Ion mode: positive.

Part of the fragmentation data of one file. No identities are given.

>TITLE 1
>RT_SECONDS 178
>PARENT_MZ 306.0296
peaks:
79.022 (100)
85.029 (73)
92.027 (48)
$$$$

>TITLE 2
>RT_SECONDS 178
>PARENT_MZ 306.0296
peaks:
79.022 (100)
85.029 (61)
92.030 (37)
$$$$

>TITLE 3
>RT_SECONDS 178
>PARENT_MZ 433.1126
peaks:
360.536 (1)
433.113 (100)
$$$$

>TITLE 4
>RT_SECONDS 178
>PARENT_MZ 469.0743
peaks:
469.074 (100)
$$$$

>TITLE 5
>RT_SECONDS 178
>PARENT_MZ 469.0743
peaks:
293.042 (100)
469.072 (84)
$$$$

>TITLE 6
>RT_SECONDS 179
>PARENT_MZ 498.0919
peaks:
298.043 (10)
306.030 (4)
337.050 (18)
344.040 (4)
479.119 (100)
480.122 (25)
481.124 (5)
$$$$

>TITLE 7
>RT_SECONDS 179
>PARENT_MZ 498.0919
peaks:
85.029 (61)
317.066 (100)
391.035 (98)
409.043 (54)
417.065 (80)
498.091 (79)
$$$$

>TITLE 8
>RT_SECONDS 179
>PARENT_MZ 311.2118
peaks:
252.139 (7)
311.212 (100)
$$$$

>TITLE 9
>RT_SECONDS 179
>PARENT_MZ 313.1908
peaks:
311.212 (2)
313.191 (100)
$$$$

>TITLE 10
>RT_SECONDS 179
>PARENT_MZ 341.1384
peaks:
341.138 (100)
$$$$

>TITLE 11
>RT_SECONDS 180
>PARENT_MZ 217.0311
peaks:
61.011 (16)
116.005 (4)
157.011 (100)
$$$$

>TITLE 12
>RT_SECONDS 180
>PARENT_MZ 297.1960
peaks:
268.169 (1)
297.196 (100)
$$$$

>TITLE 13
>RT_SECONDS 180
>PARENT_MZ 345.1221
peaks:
345.122 (100)
$$$$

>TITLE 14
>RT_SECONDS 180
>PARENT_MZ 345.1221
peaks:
306.115 (100)
$$$$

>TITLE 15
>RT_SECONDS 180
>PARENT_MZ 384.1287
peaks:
345.122 (88)
384.129 (100)
$$$$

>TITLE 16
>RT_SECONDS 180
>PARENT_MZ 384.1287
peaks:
306.114 (100)
$$$$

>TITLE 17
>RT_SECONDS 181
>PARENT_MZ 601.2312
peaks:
92.028 (21)
137.060 (26)
151.075 (48)
163.076 (12)
189.092 (15)
227.107 (12)
255.102 (21)
285.113 (13)
287.127 (36)
313.144 (16)
331.154 (100)
$$$$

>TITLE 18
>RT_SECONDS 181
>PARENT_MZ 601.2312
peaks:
151.075 (33)
287.127 (24)
313.145 (19)
331.153 (100)
$$$$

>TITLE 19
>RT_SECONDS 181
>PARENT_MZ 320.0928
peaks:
320.093 (100)
$$$$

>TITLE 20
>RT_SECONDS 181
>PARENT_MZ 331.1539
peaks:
331.154 (100)
$$$$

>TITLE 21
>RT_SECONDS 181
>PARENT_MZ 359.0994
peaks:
92.026 (16)
266.080 (100)
275.085 (36)
281.085 (17)
$$$$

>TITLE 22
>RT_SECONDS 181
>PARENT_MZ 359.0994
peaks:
92.029 (35)
266.079 (100)
266.581 (40)
$$$$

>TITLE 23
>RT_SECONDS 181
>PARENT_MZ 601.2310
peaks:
79.022 (14)
137.060 (25)
151.075 (65)
163.076 (16)
189.090 (17)
227.107 (19)
287.128 (39)
313.142 (29)
331.154 (100)
$$$$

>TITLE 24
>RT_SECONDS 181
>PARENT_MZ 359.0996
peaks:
320.093 (28)
321.094 (5)
331.154 (100)
332.157 (20)
359.100 (40)
$$$$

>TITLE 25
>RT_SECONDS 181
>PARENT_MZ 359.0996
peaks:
98.976 (8)
266.080 (100)
275.085 (23)
281.086 (15)
$$$$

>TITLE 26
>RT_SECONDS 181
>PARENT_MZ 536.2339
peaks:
536.233 (100)
$$$$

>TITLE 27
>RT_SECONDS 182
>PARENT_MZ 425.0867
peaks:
425.086 (100)
$$$$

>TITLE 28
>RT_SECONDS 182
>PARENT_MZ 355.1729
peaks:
225.080 (46)
350.218 (77)
355.173 (100)
$$$$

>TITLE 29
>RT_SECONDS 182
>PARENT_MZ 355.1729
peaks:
92.031 (13)
355.173 (100)
$$$$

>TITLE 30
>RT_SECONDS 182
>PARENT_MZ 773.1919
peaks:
224.128 (31)
773.192 (100)
$$$$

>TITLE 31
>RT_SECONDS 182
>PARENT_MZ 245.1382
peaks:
245.138 (100)
$$$$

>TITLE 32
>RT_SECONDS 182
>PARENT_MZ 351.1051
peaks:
79.022 (24)
351.104 (100)
$$$$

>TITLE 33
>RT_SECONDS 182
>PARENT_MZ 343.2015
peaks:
279.149 (3)
343.202 (100)
$$$$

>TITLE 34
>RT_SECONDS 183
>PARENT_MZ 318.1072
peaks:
57.071 (72)
84.960 (82)
92.029 (46)
180.984 (100)
279.040 (60)
279.103 (73)
$$$$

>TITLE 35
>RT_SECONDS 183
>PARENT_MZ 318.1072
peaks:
180.984 (100)
$$$$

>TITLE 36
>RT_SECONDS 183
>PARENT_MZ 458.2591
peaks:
318.107 (100)
458.259 (77)
$$$$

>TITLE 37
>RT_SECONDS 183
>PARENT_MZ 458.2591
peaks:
85.029 (100)
145.049 (77)
$$$$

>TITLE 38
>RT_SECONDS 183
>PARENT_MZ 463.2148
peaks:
463.213 (100)
$$$$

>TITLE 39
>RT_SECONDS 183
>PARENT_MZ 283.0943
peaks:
209.117 (74)
210.121 (9)
283.094 (100)
$$$$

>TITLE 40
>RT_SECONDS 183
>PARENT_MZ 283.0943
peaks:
79.022 (37)
84.960 (97)
98.976 (75)
177.007 (51)
180.985 (100)
181.987 (74)
191.142 (40)
194.999 (42)
244.087 (54)
$$$$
